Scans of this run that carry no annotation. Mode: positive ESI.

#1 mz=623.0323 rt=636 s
105.072[678] 125.988[1017] 149.096[897] 150.037[645] 261.224[634]
290.010[809] 291.940[1432] 292.927[1104] 311.944[678] 333.948[973]
349.952[689] 350.949[645] 351.963[656] 393.965[667] 411.980[1093]
413.971[2483] 415.975[853] 451.015[656] 455.997[2045] 475.998[1662]
477.981[1498] 497.006[721] 540.007[7411] 541.020[2427] 558.013[2690]
619.093[755] 621.401[885] 623.033[10000]

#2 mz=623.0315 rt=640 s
123.123[675] 161.132[807] 182.973[588] 193.046[562] 204.971[745]
242.931[711] 245.932[1264] 246.992[684] 287.939[632] 289.942[904]
290.926[974] 329.964[553] 331.963[693] 349.971[860] 351.959[675]
393.975[1737] 395.964[983] 411.982[596] 455.987[2413] 458.997[702]
475.987[2114] 477.995[2141] 478.993[1043] 540.008[8819] 541.004[1298]
558.019[1333] 559.014[675] 623.035[10000]

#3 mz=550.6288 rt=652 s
123.116[695] 133.093[685] 135.080[519] 139.042[588] 145.098[539]
171.112[695] 174.137[745] 188.169[588] 205.170[1087] 221.135[646]
227.174[813] 268.260[588] 270.183[685] 337.247[558] 456.032[548]
459.365[803] 460.353[735] 503.259[568] 508.415[539] 511.928[705]
550.623[10000]

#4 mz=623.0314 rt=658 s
164.960[967] 167.996[1409] 189.161[760] 239.089[940] 246.924[967]
274.933[953] 287.950[953] 289.934[1050] 292.953[857] 299.071[774]
352.944[912] 354.950[787] 369.970[1395] 373.965[912] 393.974[4104]
413.987[1685] 415.970[1257] 455.991[2169] 457.991[1478] 459.054[1105]
475.993[3772] 477.990[2722] 540.011[6479] 541.013[1216] 558.014[4060]
602.026[898] 621.425[1740] 623.031[10000]

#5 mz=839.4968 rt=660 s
141.088[519] 195.001[455] 239.086[463] 241.093[759] 266.887[623]
277.172[543] 302.052[495] 329.994[559] 353.264[639] 357.070[551]
377.095[439] 421.007[423] 577.464[439] 583.250[2947] 584.253[471]
602.494[431] 613.490[1006] 614.511[1030] 615.494[1318] 665.597[439]
761.661[487] 790.347[599] 823.740[463] 839.493[10000]

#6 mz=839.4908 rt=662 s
97.103[500] 100.111[500] 111.041[598] 163.110[483] 189.161[524]
248.965[467] 260.919[500] 261.223[524] 262.191[540] 286.180[524]
293.232[467] 301.214[893] 329.028[680] 331.153[483] 353.260[729]
356.060[516] 359.070[647] 413.054[475] 503.044[590] 505.320[573]
583.270[2883] 584.241[540] 603.469[516] 613.489[1089] 614.488[524]
617.507[754] 669.924[565] 839.489[10000]

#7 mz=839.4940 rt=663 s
109.101[354] 245.155[379] 270.982[397] 298.099[391] 301.061[528]
302.058[422] 313.279[354] 329.021[329] 425.229[329] 583.250[2881]
584.277[435] 613.474[1167] 614.484[379] 615.497[640] 713.333[372]
821.680[441] 837.643[540] 839.492[10000]

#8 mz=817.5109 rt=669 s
149.046[469] 171.118[469] 175.142[677] 179.068[730] 203.110[469]
225.037[469] 272.017[608] 279.225[469] 314.277[895] 336.259[721]
341.046[730] 353.263[1234] 364.315[565] 449.047[478] 579.270[765]
585.467[513] 591.496[10000] 592.496[4587] 593.497[1112] 615.482[495]
747.594[825] 817.512[1547]

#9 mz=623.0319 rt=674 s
125.997[3529] 144.942[2509] 170.969[2629] 267.942[3609] 268.987[2589]
289.942[3452] 309.952[2274] 349.971[3725] 353.957[2079] 373.955[2509]
395.001[2079] 396.974[2157] 415.971[2902] 455.987[3372] 476.003[2196]
477.990[5178] 478.975[2785] 540.008[9570] 558.029[2706] 623.024[10000]

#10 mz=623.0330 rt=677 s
177.125[857] 185.025[1051] 245.944[922] 274.941[1149] 285.961[857]
288.918[1035] 309.947[1116] 331.941[890] 351.954[1423] 352.976[1084]
393.991[1343] 395.982[1423] 413.960[890] 415.976[1699] 418.020[874]
455.993[1925] 476.004[1359] 477.989[5356] 478.985[1149] 479.020[874]
494.020[1133] 540.010[9250] 541.004[2054] 558.013[3981] 619.445[857]
623.032[10000]

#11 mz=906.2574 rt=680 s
167.054[2472] 221.083[1882] 225.046[3530] 227.045[871] 239.096[10000]
240.098[1230] 241.091[1820] 281.052[1600] 285.007[949] 295.097[1011]
299.062[5947] 300.063[928] 301.056[860] 355.069[8413] 356.068[2169]
357.066[1481] 359.027[5132] 360.029[2487] 361.022[881] 373.078[1017]
415.034[923] 418.991[876] 429.088[5938] 430.088[2925] 431.078[1313]
448.098[959] 503.103[1183] 624.249[1064]

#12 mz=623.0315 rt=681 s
115.967[1092] 145.999[980] 245.944[868] 264.257[943] 266.931[893]
269.936[881] 287.952[2022] 289.941[2891] 311.298[782] 311.946[844]
331.953[806] 349.951[968] 351.964[1600] 353.955[1488] 393.966[2580]
394.970[1005] 413.975[2357] 455.987[2220] 457.991[2010] 475.999[1650]
477.977[1054] 478.975[1514] 540.004[10000] 540.999[2220] 558.017[3599]
616.010[782] 620.307[844] 623.038[9525]

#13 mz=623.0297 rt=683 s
106.995[1103] 173.150[791] 224.978[840] 227.984[804] 270.280[887]
287.941[827] 288.934[768] 331.952[911] 336.939[911] 349.972[768]
393.968[2098] 395.962[1462] 413.968[2769] 414.957[1091] 415.974[1127]
416.956[1295] 455.985[2638] 457.990[840] 475.984[1223] 477.985[3442]
540.008[10000] 541.010[2087] 558.026[1379] 559.012[1127] 620.445[827]
620.940[923] 621.424[1343] 623.037[9505]

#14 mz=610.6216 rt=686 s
281.294[2008] 282.279[10000] 283.282[1868] 299.306[3298] 300.309[623]
309.329[1749] 310.310[8804] 311.312[2683] 327.337[3513] 328.346[387]
565.575[1052]

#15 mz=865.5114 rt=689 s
191.127[527] 217.191[418] 288.990[390] 353.264[750] 579.266[491]
580.285[519] 583.240[1544] 584.257[512] 591.499[2510] 592.490[2258]
609.284[635] 610.278[613] 643.521[426] 817.510[981] 863.473[837]
863.671[577] 865.509[10000]

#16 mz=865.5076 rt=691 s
131.086[612] 148.119[437] 257.104[493] 283.013[572] 289.015[596]
354.266[548] 367.334[421] 574.476[429] 583.244[1947] 584.264[477]
585.179[469] 591.499[2646] 592.498[1462] 609.265[2241] 640.259[421]
817.515[914] 818.503[596] 863.537[660] 865.508[10000]

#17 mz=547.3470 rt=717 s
133.100[8066] 147.115[6362] 160.977[6021] 161.135[7954] 167.069[6704]
175.146[8408] 189.004[6138] 203.021[6479] 205.160[8979] 208.974[6934]
215.018[7954] 233.062[10000] 243.007[7500] 294.096[6362] 298.347[8750]
341.036[6250] 365.092[8750] 378.210[7388] 433.318[7046]

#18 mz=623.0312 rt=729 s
269.940[441] 289.945[740] 290.928[435] 291.937[635] 311.950[482]
329.961[462] 331.954[1693] 333.948[572] 351.964[899] 352.943[482]
353.955[653] 354.943[462] 371.965[534] 393.971[2465] 395.966[508]
413.976[1936] 415.975[1379] 455.988[2248] 457.980[721] 475.994[3000]
476.995[448] 477.992[3711] 478.993[480] 540.007[9950] 541.009[1004]
558.018[3349] 559.022[462] 623.032[10000]

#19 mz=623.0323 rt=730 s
269.936[409] 287.948[423] 289.945[938] 290.929[376] 329.958[540]
331.952[1092] 333.949[448] 351.958[902] 352.949[345] 353.954[474]
373.961[348] 391.978[358] 393.971[2301] 395.968[744] 413.978[1710]
415.970[1663] 455.986[2244] 457.981[597] 475.993[2414] 477.989[4143]
478.997[427] 540.006[10000] 541.010[1329] 558.015[3684] 559.022[493]
623.032[9680]

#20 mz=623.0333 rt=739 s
125.996[622] 226.949[500] 269.940[500] 289.943[1050] 291.936[437]
292.922[411] 329.955[594] 331.955[1029] 333.949[502] 351.960[807]
353.954[776] 373.960[431] 391.974[572] 393.971[1831] 395.965[415]
413.976[1613] 415.975[1067] 416.952[546] 455.985[2236] 457.979[826]
475.993[2510] 477.990[2646] 478.992[565] 493.997[491] 540.006[8540]
541.012[1550] 558.017[2733] 623.032[10000]

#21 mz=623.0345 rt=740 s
145.015[384] 245.934[355] 247.931[418] 269.938[377] 274.934[367]
287.949[615] 289.940[644] 290.933[594] 309.950[385] 331.954[1676]
351.959[1146] 353.959[617] 373.964[502] 393.972[2112] 395.967[457]
411.986[519] 413.977[1840] 415.972[1819] 455.991[2163] 457.980[937]
475.995[2553] 477.991[4051] 478.988[469] 540.008[10000] 541.013[1400]
558.017[3092] 623.032[9347]

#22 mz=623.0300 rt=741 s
274.937[457] 285.950[396] 287.948[800] 289.942[866] 291.935[411]
309.949[555] 329.957[505] 331.953[776] 351.960[966] 353.955[444]
391.976[546] 393.970[3145] 411.981[499] 413.977[1430] 415.972[1504]
416.965[502] 455.986[2058] 457.983[650] 475.996[2683] 477.005[352]
477.988[4216] 478.992[382] 540.007[8754] 541.006[1034] 558.017[3256]
559.021[468] 602.025[509] 623.032[10000]

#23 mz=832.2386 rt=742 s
109.102[925] 167.056[3054] 221.086[978] 225.041[2181] 226.043[694]
239.095[6011] 239.239[1355] 241.091[913] 261.225[1525] 281.052[1010]
285.010[1069] 295.103[711] 299.062[7007] 300.061[1608] 313.273[1719]
335.255[755] 355.071[10000] 356.069[2607] 357.069[1244] 359.029[3391]
373.081[1616] 415.039[1543] 416.036[843] 418.994[861] 429.090[1329]
573.488[7466] 574.491[2494] 575.499[2333]

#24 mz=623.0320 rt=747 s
125.990[432] 269.939[405] 287.948[548] 289.943[764] 290.933[459]
291.938[493] 331.953[1410] 333.949[403] 351.959[851] 353.956[510]
393.971[2321] 395.965[462] 413.977[1363] 415.972[1441] 455.988[2040]
457.981[543] 475.991[2157] 477.990[4291] 478.988[472] 540.007[9692]
541.008[1296] 558.017[3211] 559.022[455] 623.031[10000]

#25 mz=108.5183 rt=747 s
95.955[4795] 98.961[5166] 99.947[10000]

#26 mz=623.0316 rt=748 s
125.992[522] 269.935[434] 274.934[360] 287.947[402] 289.943[735]
290.929[402] 291.938[427] 309.954[358] 331.954[1115] 333.950[354]
349.964[403] 351.960[851] 353.954[414] 373.962[477] 393.970[2087]
395.965[455] 413.976[1432] 415.972[1610] 455.986[1897] 457.984[617]
475.995[2074] 477.989[4258] 478.978[348] 540.006[10000] 541.010[1326]
558.017[3227] 559.026[381] 623.032[9749]

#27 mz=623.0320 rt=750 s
269.934[387] 287.946[368] 289.942[441] 290.927[463] 291.939[422]
329.958[513] 331.953[1191] 351.960[669] 353.955[497] 373.963[458]
393.972[2212] 413.978[1316] 415.973[1626] 416.962[362] 455.987[1714]
457.981[670] 475.992[2215] 477.989[3691] 478.987[521] 540.006[9895]
541.007[1177] 558.016[3116] 559.019[379] 623.032[10000]

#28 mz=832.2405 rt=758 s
149.045[1109] 167.055[2612] 221.084[771] 225.041[2098] 226.041[613]
239.096[4309] 240.094[1553] 241.095[1099] 281.053[1240] 285.011[1680]
299.060[6675] 300.060[1747] 301.059[1327] 344.978[676] 355.069[10000]
356.068[2717] 357.072[1627] 359.028[3015] 360.032[916] 361.028[775]
373.077[852] 374.084[806] 415.037[1158] 416.033[743] 418.987[648]
429.087[1624] 430.090[679] 432.077[634]

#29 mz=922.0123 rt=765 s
160.965[675] 168.942[513] 260.885[585] 266.917[549] 284.916[477]
284.965[666] 299.033[558] 316.890[774] 376.929[666] 603.047[504]
622.037[1990] 624.040[540] 644.010[945] 676.590[909] 705.983[873]
707.782[603] 730.089[504] 790.025[540] 843.527[567] 875.494[747]
920.136[657] 922.013[10000]

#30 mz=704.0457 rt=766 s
167.059[541] 214.916[507] 223.065[760] 262.066[646] 273.003[550]
285.012[559] 299.063[507] 300.074[550] 301.007[550] 301.067[594]
336.346[646] 336.888[507] 393.974[568] 453.236[576] 458.373[594]
518.778[524] 538.187[629] 539.701[594] 564.666[507] 579.388[507]
581.213[690] 584.825[533] 592.143[585] 602.020[1398] 622.032[1415]
644.013[10000] 645.021[1799] 646.002[908]

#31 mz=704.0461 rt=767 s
156.895[659] 189.120[574] 225.039[621] 246.853[810] 248.954[565]
250.914[565] 250.935[555] 300.957[612] 303.028[537] 356.075[829]
487.231[706] 507.852[584] 517.998[631] 520.761[678] 531.086[546]
536.741[753] 554.691[961] 582.030[1168] 597.238[838] 602.036[1526]
607.903[1008] 622.029[1262] 623.033[584] 637.829[649] 644.013[10000]
645.036[904] 650.774[631] 653.852[546]

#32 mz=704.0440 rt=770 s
115.051[556] 149.988[576] 221.079[637] 225.042[546] 254.933[546]
268.907[627] 303.821[536] 308.107[667] 345.930[607] 360.021[657]
369.022[617] 402.170[637] 478.995[566] 489.738[576] 522.121[627]
529.410[677] 582.000[920] 593.054[536] 602.025[1699] 611.697[617]
618.185[688] 622.040[1931] 644.013[10000] 645.018[1587] 646.022[718]
665.988[1122]

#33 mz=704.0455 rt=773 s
105.034[612] 165.083[790] 241.084[659] 267.015[517] 285.991[565]
363.045[640] 373.081[499] 433.794[517] 454.682[508] 466.863[508]
479.105[499] 518.008[536] 523.898[659] 534.821[517] 572.758[649]
592.458[508] 602.015[1251] 603.062[668] 622.044[1006] 643.827[724]
644.013[10000] 646.006[640] 680.228[546] 685.983[593]

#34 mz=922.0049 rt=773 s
196.941[605] 209.111[554] 212.925[574] 225.048[677] 237.886[718]
277.042[574] 461.721[779] 523.400[677] 549.942[739] 551.545[605]
622.032[1498] 625.034[554] 668.753[667] 671.948[646] 690.224[913]
695.945[554] 739.989[698] 756.743[554] 770.566[769] 836.966[585]
922.005[10000]

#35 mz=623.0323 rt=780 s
269.936[555] 287.949[488] 289.943[633] 290.927[511] 291.939[440]
311.948[396] 329.957[430] 331.954[1485] 333.950[430] 351.960[874]
352.944[492] 353.956[671] 373.963[436] 391.977[381] 393.970[2406]
395.969[449] 413.978[1508] 415.973[1353] 455.986[2025] 457.979[755]
475.994[2590] 477.990[4022] 478.990[481] 540.006[10000] 541.010[1215]
558.017[3436] 559.023[463] 623.032[8735]

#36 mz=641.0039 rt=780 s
151.984[2856] 214.912[3491] 270.909[3809] 429.377[2805] 455.986[2856]
476.435[2856] 511.324[3440] 511.827[4338] 602.015[10000] 617.965[4075]
622.038[3491]

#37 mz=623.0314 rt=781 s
274.936[331] 287.948[438] 289.943[927] 290.928[534] 291.938[543]
329.957[478] 331.953[1330] 333.949[405] 351.958[1105] 353.954[425]
371.967[351] 373.966[460] 393.970[2552] 395.967[551] 411.979[395]
413.976[1697] 415.971[1538] 455.987[2256] 457.984[592] 475.993[2428]
477.989[3838] 478.987[372] 540.005[10000] 541.010[1211] 558.016[3792]
559.022[394] 623.031[8538]

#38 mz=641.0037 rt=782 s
135.077[1908] 207.033[2014] 210.958[2651] 288.955[2120] 319.010[1873]
388.054[2367] 431.885[2333] 453.114[1943] 490.872[2050] 507.188[1908]
518.022[2581] 562.007[3252] 602.019[10000]

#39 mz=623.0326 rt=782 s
204.975[342] 269.936[480] 287.947[478] 289.944[743] 290.928[332]
309.955[332] 329.958[339] 331.955[1218] 333.949[486] 351.961[1072]
353.956[521] 373.964[510] 391.974[380] 393.971[2733] 395.969[409]
413.979[1504] 415.972[1286] 416.962[350] 455.988[1951] 457.984[791]
475.996[2560] 477.990[4049] 478.989[488] 540.007[10000] 541.009[1277]
558.017[3310] 559.020[493] 623.033[8661]

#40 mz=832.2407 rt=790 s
149.040[951] 167.054[4927] 168.054[848] 209.066[680] 221.088[878]
224.068[897] 225.046[2407] 239.095[6572] 240.094[2292] 281.052[1703]
285.013[2371] 295.102[788] 299.062[9014] 300.059[1486] 344.974[830]
355.071[10000] 356.071[3501] 357.072[1980] 359.028[2991] 360.026[1378]
361.025[710] 373.079[1781] 415.034[1829] 416.032[1317] 429.093[1486]
434.038[728] 489.056[1215] 490.064[656]

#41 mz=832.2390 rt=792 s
149.046[1755] 167.055[5049] 221.082[775] 222.082[726] 225.041[2397]
239.096[9316] 240.092[1459] 281.051[1520] 285.007[2258] 286.012[666]
296.100[641] 299.062[7075] 300.062[2009] 301.061[2185] 341.019[981]
344.974[720] 355.070[10000] 356.072[3867] 357.068[1780] 359.026[2361]
361.024[1332] 373.078[2494] 375.085[708] 415.038[1483] 416.036[1289]
429.090[769] 489.055[787] 623.030[605]

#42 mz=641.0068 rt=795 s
98.987[2067] 342.127[2214] 389.052[2067] 413.014[2656] 496.981[2214]
576.185[2435] 576.685[2251] 602.021[10000] 603.021[3689] 623.028[1992]
637.356[2399]

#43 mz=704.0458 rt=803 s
225.041[518] 256.884[701] 377.930[614] 420.855[585] 431.102[509]
453.966[672] 478.997[605] 602.022[2092] 622.037[912] 644.007[10000]
645.010[1536] 657.978[797]

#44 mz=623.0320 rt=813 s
125.992[422] 274.932[340] 287.947[502] 289.944[744] 290.928[417]
291.939[427] 329.959[464] 331.952[1247] 333.949[427] 351.959[896]
352.947[342] 353.955[546] 391.973[371] 393.971[2408] 395.965[478]
411.982[354] 413.978[1932] 415.971[1604] 455.988[2081] 457.984[607]
475.994[2035] 477.989[4176] 478.988[539] 540.007[10000] 541.010[1197]
558.017[3484] 559.018[371] 623.033[8676]

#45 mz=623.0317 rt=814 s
245.937[317] 248.981[340] 269.937[330] 289.943[518] 291.940[459]
309.952[392] 311.946[338] 329.961[474] 331.955[1049] 333.949[546]
351.959[902] 353.954[452] 373.964[337] 391.975[349] 393.969[2530]
395.966[480] 413.974[1483] 415.972[1353] 455.988[2059] 457.984[582]
475.993[2284] 477.988[3897] 478.986[496] 540.005[10000] 541.007[1180]
558.015[3190] 559.021[423] 623.031[7952]

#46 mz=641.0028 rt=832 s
296.875[2922] 354.947[3333] 377.991[2512] 473.942[2786] 602.019[10000]

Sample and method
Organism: Acer (maple)
MS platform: maXis
Study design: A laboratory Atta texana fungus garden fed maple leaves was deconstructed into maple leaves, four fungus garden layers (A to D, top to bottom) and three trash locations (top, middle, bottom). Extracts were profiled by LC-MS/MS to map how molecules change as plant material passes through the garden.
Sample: material: maple leaves; extract: dichloromethane-methanol (2:1); method: C18 reversed phase LC, maXis Q-TOF, ESI positive
Title: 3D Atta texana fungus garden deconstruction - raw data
